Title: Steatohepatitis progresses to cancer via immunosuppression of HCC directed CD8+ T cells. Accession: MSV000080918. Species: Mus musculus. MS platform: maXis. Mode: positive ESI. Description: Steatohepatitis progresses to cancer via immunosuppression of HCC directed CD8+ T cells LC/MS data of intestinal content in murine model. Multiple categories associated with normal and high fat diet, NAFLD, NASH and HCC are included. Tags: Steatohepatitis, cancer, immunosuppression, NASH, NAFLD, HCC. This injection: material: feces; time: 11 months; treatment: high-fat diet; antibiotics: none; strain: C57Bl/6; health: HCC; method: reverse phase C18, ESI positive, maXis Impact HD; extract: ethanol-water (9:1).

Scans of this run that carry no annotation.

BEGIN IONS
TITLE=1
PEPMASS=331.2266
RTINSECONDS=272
105.069 16
113.098 20
119.084 21
133.063 18
135.122 15
147.114 34
157.083 16
161.103 20
161.133 32
163.114 26
179.100 22
195.102 21
202.140 17
213.176 19
230.126 16
237.224 33
241.201 16
255.209 15
275.196 19
293.207 27
295.208 26
295.227 22
311.069 20
312.256 19
313.213 23
314.213 18
321.351 15
331.224 100
END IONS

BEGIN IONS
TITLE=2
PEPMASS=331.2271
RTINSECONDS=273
84.046 19
86.098 18
93.071 17
95.086 15
107.083 15
110.108 19
113.096 17
119.089 19
125.058 18
126.101 17
133.106 25
135.117 39
147.120 24
155.037 18
159.120 22
161.129 15
163.071 23
177.092 19
187.078 18
207.142 16
223.126 22
230.047 19
231.136 28
255.210 17
266.190 15
295.208 22
314.207 16
331.227 100
END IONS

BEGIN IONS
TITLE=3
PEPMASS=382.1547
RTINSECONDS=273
138.100 9
141.092 7
146.079 8
164.134 9
173.149 8
177.088 7
182.048 96
183.040 10
194.049 20
195.124 7
209.101 9
226.143 9
236.103 9
236.195 8
240.103 7
249.265 12
250.114 100
266.203 8
313.200 19
317.700 13
319.223 7
342.657 10
347.209 12
366.190 10
370.114 8
380.094 8
380.201 7
380.367 12
END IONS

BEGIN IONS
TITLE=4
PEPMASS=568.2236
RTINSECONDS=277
181.039 4
239.182 4
321.141 5
355.263 4
373.202 4
393.210 29
394.211 7
411.218 48
412.060 4
412.216 14
415.213 4
427.232 4
429.232 40
430.231 13
445.231 5
447.237 33
448.245 11
465.210 4
465.251 8
509.187 12
525.186 6
527.199 74
528.202 9
539.328 4
543.171 6
545.207 100
546.213 38
547.208 10
END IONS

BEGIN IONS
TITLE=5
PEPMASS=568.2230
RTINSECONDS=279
175.149 3
291.130 3
355.261 3
391.191 5
393.209 31
395.208 5
409.204 4
411.218 46
412.226 14
429.231 30
430.236 10
447.242 25
448.246 7
465.258 5
491.174 6
509.191 7
510.186 4
527.200 72
528.202 7
529.195 4
543.191 5
545.208 100
546.217 20
547.198 6
551.257 3
END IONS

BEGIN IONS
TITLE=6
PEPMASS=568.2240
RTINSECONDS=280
355.262 7
373.274 3
393.208 17
394.212 6
411.219 44
412.223 11
429.231 27
430.241 11
447.239 23
448.246 6
465.251 7
466.249 6
491.178 5
509.185 6
527.196 58
528.201 12
529.203 3
545.207 100
546.213 15
547.208 5
549.202 4
END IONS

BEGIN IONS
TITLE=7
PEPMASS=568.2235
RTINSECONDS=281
313.214 3
355.265 5
373.267 4
393.210 14
394.214 7
411.178 3
411.221 35
412.220 7
429.230 28
430.236 11
447.246 23
448.239 7
465.253 14
509.180 13
510.183 4
527.199 90
528.200 23
529.191 4
545.207 100
546.213 20
547.214 7
548.216 3
END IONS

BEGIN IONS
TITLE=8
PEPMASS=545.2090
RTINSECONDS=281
151.114 5
199.148 11
257.106 10
321.074 5
355.263 13
373.273 16
393.211 28
409.169 8
411.217 14
411.289 6
412.222 13
419.354 6
427.283 5
429.236 18
447.245 13
448.249 5
449.237 10
492.180 6
499.002 6
507.150 5
509.188 12
510.005 7
510.194 7
525.154 5
527.207 40
542.174 7
543.174 10
545.208 100
END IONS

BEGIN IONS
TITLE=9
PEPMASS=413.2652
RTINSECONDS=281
81.067 6
100.036 5
105.066 6
120.996 7
141.127 4
158.107 5
172.137 5
173.134 11
187.139 5
190.091 5
197.116 4
207.110 5
243.122 5
247.097 5
277.111 5
277.210 7
283.197 6
293.191 7
297.183 5
331.204 5
333.197 8
351.179 12
368.237 4
370.214 6
376.260 6
395.288 5
396.233 5
413.263 100
END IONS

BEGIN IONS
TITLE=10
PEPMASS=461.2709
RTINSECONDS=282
113.063 7
116.106 5
131.051 6
135.119 5
140.040 5
145.098 6
155.089 6
162.135 6
165.050 5
168.136 4
177.160 5
209.186 7
213.071 4
223.146 5
235.130 5
238.158 5
270.200 6
273.169 6
274.193 4
355.253 5
380.247 5
389.149 6
389.249 78
390.258 11
417.073 7
440.258 5
445.213 5
461.272 100
END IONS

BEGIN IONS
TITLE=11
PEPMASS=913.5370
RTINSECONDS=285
263.864 14
335.230 14
353.247 59
354.247 22
355.267 84
371.257 90
372.260 18
373.273 100
374.277 15
387.253 12
389.218 13
389.268 83
390.263 28
391.281 15
407.278 72
408.277 17
425.290 16
427.260 16
428.254 13
565.979 20
657.986 13
789.992 16
815.564 68
816.574 25
817.562 13
859.487 16
895.497 12
913.525 14
END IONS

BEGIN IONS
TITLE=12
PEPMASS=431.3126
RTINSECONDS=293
131.090 15
134.102 11
135.115 18
145.101 35
157.102 25
171.122 12
181.124 13
213.158 24
214.171 12
220.029 11
251.151 10
254.203 14
255.214 10
277.192 11
283.218 11
351.132 10
355.253 12
358.242 10
395.298 11
399.327 41
413.306 100
414.308 39
415.197 10
415.244 19
429.205 13
429.255 22
429.293 18
431.318 82
END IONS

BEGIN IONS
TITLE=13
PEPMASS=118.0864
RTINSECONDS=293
76.933 11
118.086 100
END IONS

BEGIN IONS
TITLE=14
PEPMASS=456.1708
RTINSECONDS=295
83.084 6
165.017 6
175.120 6
191.081 6
217.075 7
229.074 16
247.052 6
247.086 17
269.108 9
287.116 9
315.170 13
333.174 53
334.183 11
335.183 12
351.186 100
352.183 24
353.204 17
367.073 8
369.195 65
370.200 10
371.200 6
374.282 7
392.178 8
433.008 6
433.155 60
440.298 8
451.167 49
452.168 12
END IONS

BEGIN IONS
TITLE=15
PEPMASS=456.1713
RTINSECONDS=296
120.090 6
161.133 6
181.054 7
193.102 8
199.063 7
211.065 11
229.076 16
231.092 8
245.062 7
247.085 18
248.086 12
269.105 19
285.101 6
287.116 16
288.122 7
315.163 10
333.171 45
334.166 9
335.189 18
351.183 100
352.188 14
353.199 8
369.196 46
415.153 9
433.158 89
434.164 14
451.166 83
452.172 21
END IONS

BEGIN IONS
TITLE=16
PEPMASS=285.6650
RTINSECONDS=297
137.040 7
157.097 9
159.117 15
164.079 10
175.029 13
183.103 8
190.097 8
196.090 9
197.049 9
197.109 12
200.162 7
206.113 19
215.119 82
224.126 100
227.132 7
233.131 39
242.137 45
251.090 8
251.142 74
253.121 9
257.106 7
260.145 26
263.151 24
269.113 10
269.149 7
271.122 16
272.157 32
283.158 10
END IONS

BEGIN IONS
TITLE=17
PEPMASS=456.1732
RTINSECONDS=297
193.053 7
229.073 17
245.071 9
247.087 28
248.212 8
257.105 11
262.189 7
269.107 23
271.137 7
274.068 7
285.100 12
287.116 21
315.159 10
333.172 47
334.181 15
335.190 13
351.184 100
352.193 25
353.198 16
369.193 48
370.194 15
433.159 88
434.161 39
435.158 8
451.167 77
452.169 10
453.346 9
454.343 8
END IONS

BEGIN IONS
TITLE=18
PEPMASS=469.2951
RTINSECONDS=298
81.069 21
161.130 14
337.250 14
355.260 46
356.263 15
401.248 18
410.255 64
410.757 18
411.217 27
419.261 42
419.765 22
428.269 28
428.772 13
429.233 48
430.233 15
431.281 24
432.280 10
437.275 17
446.278 10
447.242 100
448.244 15
448.782 24
457.787 72
458.289 27
465.252 74
466.250 26
467.259 21
467.349 24
END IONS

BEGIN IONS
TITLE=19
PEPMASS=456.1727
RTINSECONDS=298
141.089 5
229.075 9
247.084 37
269.105 14
270.108 7
285.108 7
287.114 13
316.167 6
317.174 7
333.177 26
335.185 5
351.185 81
352.179 7
355.178 5
367.068 5
369.196 26
399.181 5
415.147 5
433.155 80
434.159 10
435.152 7
451.167 100
452.174 6
453.242 5
453.344 10
454.217 7
454.290 6
454.342 7
END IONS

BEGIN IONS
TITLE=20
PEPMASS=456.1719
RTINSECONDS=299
211.064 16
213.081 6
229.075 14
231.090 12
243.098 6
247.086 30
261.098 6
267.097 6
269.106 16
285.105 5
287.118 19
315.167 10
333.172 37
334.176 8
335.189 18
351.183 100
352.186 22
353.193 6
355.263 6
369.193 42
370.192 11
399.173 7
415.153 6
433.155 87
433.656 6
434.159 15
451.169 55
452.168 17
END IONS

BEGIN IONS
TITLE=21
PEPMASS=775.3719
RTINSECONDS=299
168.103 7
195.101 15
235.130 3
272.124 4
274.151 3
299.091 3
301.214 15
317.213 14
318.210 4
319.225 34
335.217 18
345.157 3
355.257 4
399.123 6
399.180 100
399.230 15
400.179 18
401.185 5
END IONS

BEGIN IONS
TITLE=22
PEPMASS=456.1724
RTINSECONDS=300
189.122 6
211.064 10
213.084 6
229.072 25
243.095 6
245.109 6
247.087 46
261.098 12
269.113 10
287.117 12
315.161 14
316.166 6
331.168 6
333.175 59
334.180 12
335.184 23
351.182 96
352.182 16
353.199 16
369.197 36
370.193 12
424.149 7
433.158 65
434.159 17
435.156 7
436.249 7
451.168 100
452.168 14
END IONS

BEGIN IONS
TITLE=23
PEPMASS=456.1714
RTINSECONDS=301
211.068 17
213.079 12
217.078 13
229.076 50
230.079 10
243.091 18
247.085 39
248.088 9
251.091 10
261.096 12
269.106 14
287.114 10
315.159 16
333.175 72
335.188 17
336.199 7
351.183 100
352.188 21
353.197 18
355.178 8
369.193 53
370.196 15
408.236 9
415.155 8
433.065 9
433.158 61
434.156 18
451.164 70
END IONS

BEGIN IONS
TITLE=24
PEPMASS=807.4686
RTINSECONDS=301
195.099 9
196.103 3
213.164 3
219.136 3
235.130 3
279.239 3
301.212 10
302.213 4
317.213 11
319.225 26
320.231 7
335.218 14
341.246 8
342.248 4
359.255 7
399.180 100
400.184 23
401.185 7
END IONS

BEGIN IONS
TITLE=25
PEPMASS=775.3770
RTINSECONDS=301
195.101 9
233.161 3
299.095 4
301.213 13
315.202 4
317.207 8
319.223 30
320.226 5
335.219 15
342.249 8
351.186 6
351.221 8
355.266 7
359.258 6
378.198 6
399.181 100
399.232 5
400.181 22
401.177 4
419.185 3
421.164 4
END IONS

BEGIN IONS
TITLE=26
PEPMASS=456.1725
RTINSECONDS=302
146.026 13
147.116 10
167.036 13
207.113 9
211.067 10
229.074 33
231.092 21
247.087 89
251.089 11
261.099 13
269.103 11
287.115 18
315.162 12
317.226 11
333.177 59
334.179 19
335.196 35
351.185 81
352.190 22
353.201 9
369.192 40
370.186 11
374.290 11
433.154 95
434.158 24
451.169 100
452.170 30
456.170 9
END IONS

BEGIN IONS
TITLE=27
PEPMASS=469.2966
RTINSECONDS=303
133.099 7
145.104 9
175.151 7
213.169 9
337.248 12
355.264 34
356.263 14
373.268 31
392.243 9
401.263 11
401.753 8
410.259 43
410.762 36
411.219 24
419.262 43
419.758 10
428.270 12
429.232 37
430.233 24
431.276 11
437.276 71
437.777 31
447.241 54
448.244 27
449.138 8
465.251 100
466.248 19
467.254 12
END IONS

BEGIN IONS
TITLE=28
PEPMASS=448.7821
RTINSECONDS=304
75.068 13
159.121 33
171.122 13
253.195 20
271.204 14
321.248 14
347.183 15
355.268 56
373.273 37
395.303 19
401.752 32
410.261 28
411.218 14
413.305 28
413.359 14
419.273 48
419.758 15
421.781 18
427.224 14
428.270 23
428.765 26
429.248 15
430.239 25
431.321 22
437.279 64
438.282 18
440.703 16
447.239 100
END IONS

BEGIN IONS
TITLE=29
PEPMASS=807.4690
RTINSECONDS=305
195.098 13
211.137 3
275.206 3
299.086 3
301.214 18
303.221 3
317.210 7
318.205 4
319.225 23
320.234 4
335.219 8
341.251 11
355.259 5
359.255 4
373.272 8
399.113 4
399.182 100
400.184 17
401.178 6
432.285 3
END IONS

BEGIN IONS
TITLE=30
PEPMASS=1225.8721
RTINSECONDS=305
245.192 4
337.252 10
353.242 5
355.262 42
356.266 12
373.274 100
374.278 17
391.282 18
392.279 6
421.158 6
813.318 3
815.570 5
817.581 66
818.583 32
819.593 18
820.592 5
823.443 7
1221.986 4
END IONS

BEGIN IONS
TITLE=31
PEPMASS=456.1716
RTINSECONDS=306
131.084 14
211.066 18
229.077 23
243.088 14
247.089 83
253.013 11
261.097 13
269.108 13
269.713 13
285.097 16
303.113 12
333.174 44
335.193 16
341.350 15
351.186 100
352.184 15
355.272 13
369.196 52
370.202 20
422.276 11
433.159 95
434.159 23
435.167 16
451.121 11
451.161 52
452.171 14
453.167 19
456.172 12
END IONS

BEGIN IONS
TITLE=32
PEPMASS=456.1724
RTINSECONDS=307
170.084 11
201.045 11
211.065 15
229.079 27
231.165 13
247.082 29
248.095 20
251.092 11
261.103 12
269.107 16
287.114 20
321.241 13
333.171 34
335.188 17
347.145 11
351.184 97
353.201 21
369.185 20
407.377 27
417.175 12
427.274 13
433.158 100
434.154 32
435.162 14
451.163 99
452.166 18
453.251 13
453.342 14
END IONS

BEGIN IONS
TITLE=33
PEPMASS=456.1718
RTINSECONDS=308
96.092 15
143.084 11
169.046 11
227.055 12
229.075 27
241.034 11
247.088 44
251.104 13
261.125 11
277.232 12
285.098 15
333.175 47
335.189 20
338.175 12
351.183 100
352.192 30
369.195 33
373.163 13
376.271 15
378.244 12
417.151 14
433.161 55
434.142 16
434.187 14
435.782 22
438.328 13
451.169 55
454.273 16
END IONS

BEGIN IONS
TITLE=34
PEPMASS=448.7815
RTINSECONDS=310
133.099 5
145.102 4
147.118 9
159.118 5
177.123 4
193.118 5
269.191 5
271.202 5
303.165 6
337.249 5
355.262 16
373.272 5
401.250 7
411.216 12
411.255 6
419.263 9
420.267 8
427.771 5
428.276 10
429.228 20
436.271 4
437.274 50
437.773 15
438.271 5
446.279 100
446.782 40
447.244 60
447.269 46
END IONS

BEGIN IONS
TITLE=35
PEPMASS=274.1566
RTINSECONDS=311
123.081 10
142.159 32
159.117 21
161.091 10
181.052 11
184.203 12
185.210 14
189.171 10
195.135 10
196.125 15
202.128 12
205.096 23
211.112 13
215.118 41
224.126 100
225.083 12
233.128 40
245.139 18
251.137 21
255.158 11
258.188 12
260.155 11
262.156 12
262.788 12
262.883 15
264.147 18
272.158 51
274.159 12
END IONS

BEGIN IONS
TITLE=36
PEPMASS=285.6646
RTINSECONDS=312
81.068 9
107.084 5
131.089 5
145.099 6
179.102 4
196.092 4
197.103 5
206.113 15
211.120 5
215.119 33
224.126 100
225.124 10
226.123 5
227.133 5
233.129 43
234.132 6
236.133 6
242.133 23
251.140 16
260.148 13
261.119 4
262.837 6
262.866 4
263.116 5
263.150 47
272.154 38
274.156 17
283.167 13
END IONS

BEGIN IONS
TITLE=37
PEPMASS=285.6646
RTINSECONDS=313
81.067 6
85.066 11
95.087 15
153.024 6
159.119 7
164.082 8
173.132 5
190.098 8
191.108 18
194.098 6
196.092 9
197.110 6
206.113 26
215.119 51
224.096 9
224.124 100
233.130 75
239.180 8
242.138 7
245.138 22
254.147 16
260.146 20
263.153 41
272.157 67
273.158 6
274.117 6
274.154 12
283.155 8
END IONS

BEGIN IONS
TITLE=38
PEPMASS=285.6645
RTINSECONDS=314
81.069 7
97.965 5
159.118 5
176.079 5
193.097 5
196.091 18
197.047 6
200.110 8
202.109 6
205.102 8
206.114 19
207.031 5
215.118 61
217.115 6
224.125 100
226.124 5
233.130 75
242.134 9
251.144 9
254.148 17
259.088 5
260.146 7
261.114 7
263.153 51
272.156 71
273.156 9
274.155 18
283.153 7
END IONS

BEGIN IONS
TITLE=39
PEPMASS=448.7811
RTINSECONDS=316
135.112 11
147.118 17
185.134 13
291.187 15
309.132 14
337.253 12
355.263 65
373.264 27
393.201 13
410.250 13
410.753 17
411.222 32
412.221 14
419.261 30
419.764 17
420.274 12
428.268 42
428.330 21
428.771 20
429.231 28
430.229 29
437.276 51
437.775 38
438.290 14
444.310 13
446.281 87
446.781 33
447.243 100
END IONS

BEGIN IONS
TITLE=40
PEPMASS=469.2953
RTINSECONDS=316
147.115 5
161.135 6
171.121 5
199.144 5
200.155 5
213.166 9
251.164 5
355.261 22
356.267 8
373.271 7
394.221 8
410.254 8
429.231 17
430.233 6
431.280 32
437.270 39
437.775 12
446.277 100
446.780 50
447.238 57
448.249 11
448.782 11
449.285 6
457.783 9
458.802 5
460.290 6
465.249 8
467.263 10
END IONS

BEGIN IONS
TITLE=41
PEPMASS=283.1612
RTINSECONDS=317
95.085 10
135.120 18
160.125 9
167.037 10
173.102 13
175.026 10
181.059 11
198.116 15
203.106 18
206.118 23
212.112 9
215.094 9
215.119 32
217.121 13
223.168 12
224.125 100
229.192 22
232.984 9
233.130 52
237.074 9
242.133 42
243.849 23
260.145 17
261.126 9
263.148 24
267.165 12
272.166 14
274.157 53
END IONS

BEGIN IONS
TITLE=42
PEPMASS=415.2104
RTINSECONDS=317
95.085 14
109.076 12
121.103 34
126.090 14
135.117 13
139.038 12
149.095 12
161.134 20
184.115 14
193.087 12
197.156 12
227.053 15
227.116 17
236.116 13
240.235 33
254.198 12
276.234 14
279.153 14
288.132 12
294.236 12
329.185 15
330.249 12
333.201 13
354.206 16
355.262 19
395.292 11
413.211 18
415.210 100
END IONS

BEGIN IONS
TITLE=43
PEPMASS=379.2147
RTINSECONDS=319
81.072 10
83.084 8
95.086 13
96.085 5
99.082 7
123.116 9
135.080 5
139.074 8
151.152 13
167.145 6
191.142 5
223.168 5
229.854 5
233.224 8
242.171 5
279.231 51
280.241 10
342.253 5
343.194 9
359.180 7
359.222 4
361.203 100
362.209 27
363.192 5
369.194 5
377.189 8
377.229 25
379.213 5
END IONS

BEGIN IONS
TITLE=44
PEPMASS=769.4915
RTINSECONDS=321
81.069 3
159.119 5
279.232 100
280.235 16
355.267 15
356.264 4
373.273 17
374.275 5
389.267 4
391.281 8
END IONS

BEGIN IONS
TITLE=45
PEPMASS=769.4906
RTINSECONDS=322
95.086 5
137.134 6
159.117 4
195.140 4
223.170 5
279.232 100
280.235 19
281.241 5
353.249 5
355.262 12
356.265 4
371.253 6
373.274 13
374.274 5
391.285 4
END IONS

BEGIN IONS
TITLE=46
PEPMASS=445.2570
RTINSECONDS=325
85.028 5
151.117 4
158.979 4
185.102 4
185.138 6
197.129 4
214.180 4
243.174 4
247.030 4
247.162 4
255.094 6
274.995 4
277.199 6
295.113 4
295.234 7
312.165 5
328.252 6
340.187 5
373.269 5
394.295 5
405.126 5
414.200 4
424.361 4
427.245 18
429.311 6
443.269 5
443.349 4
445.259 100
END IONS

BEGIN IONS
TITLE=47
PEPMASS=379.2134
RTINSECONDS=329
79.051 13
95.087 13
123.116 14
125.097 10
137.132 17
138.090 10
142.072 10
147.078 15
149.130 10
151.102 11
160.989 15
171.142 12
177.125 14
213.165 11
244.211 11
249.158 11
277.214 21
279.231 52
289.218 11
297.244 15
336.195 24
343.189 24
361.205 100
362.206 42
363.195 13
363.234 14
377.232 35
377.296 17
END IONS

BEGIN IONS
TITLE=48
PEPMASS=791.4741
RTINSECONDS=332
187.109 3
247.173 4
279.231 5
301.214 100
302.213 12
319.226 40
320.226 12
355.259 16
357.271 5
373.271 20
374.276 8
375.274 7
379.205 4
379.242 4
381.185 3
383.145 4
383.186 66
384.189 6
385.222 4
392.290 4
427.201 5
429.261 7
430.265 4
431.273 19
432.279 3
449.286 6
453.300 4
791.466 22
END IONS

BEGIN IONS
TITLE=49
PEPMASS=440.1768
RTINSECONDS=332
176.082 5
187.111 4
193.121 7
224.156 4
281.241 4
286.124 4
295.153 4
317.179 20
318.178 6
319.188 5
321.240 6
335.188 84
336.194 32
339.190 5
340.273 5
345.683 5
353.197 100
354.201 22
359.215 5
370.671 5
371.208 9
403.234 7
404.248 5
407.353 6
426.245 5
436.243 4
437.333 4
438.279 6
END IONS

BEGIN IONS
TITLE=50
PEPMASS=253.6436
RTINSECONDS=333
132.092 12
133.098 9
142.133 10
151.037 12
158.104 12
160.069 12
171.036 9
171.124 10
172.094 11
176.077 12
206.117 17
209.088 12
215.119 25
217.124 9
222.093 11
224.124 100
227.126 10
231.114 9
233.083 13
233.134 32
235.024 12
235.109 10
236.132 9
242.134 41
249.840 10
251.142 43
252.127 9
END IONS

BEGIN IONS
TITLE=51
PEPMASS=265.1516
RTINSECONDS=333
146.109 6
156.062 5
159.116 9
160.067 7
161.136 7
167.076 5
169.069 17
170.080 14
188.108 6
196.095 6
203.056 7
203.101 7
206.117 17
215.120 23
224.126 100
231.137 6
232.857 7
233.130 41
241.122 5
242.135 58
243.146 6
245.105 5
245.139 10
253.108 8
254.146 51
259.991 5
263.093 5
263.153 42
END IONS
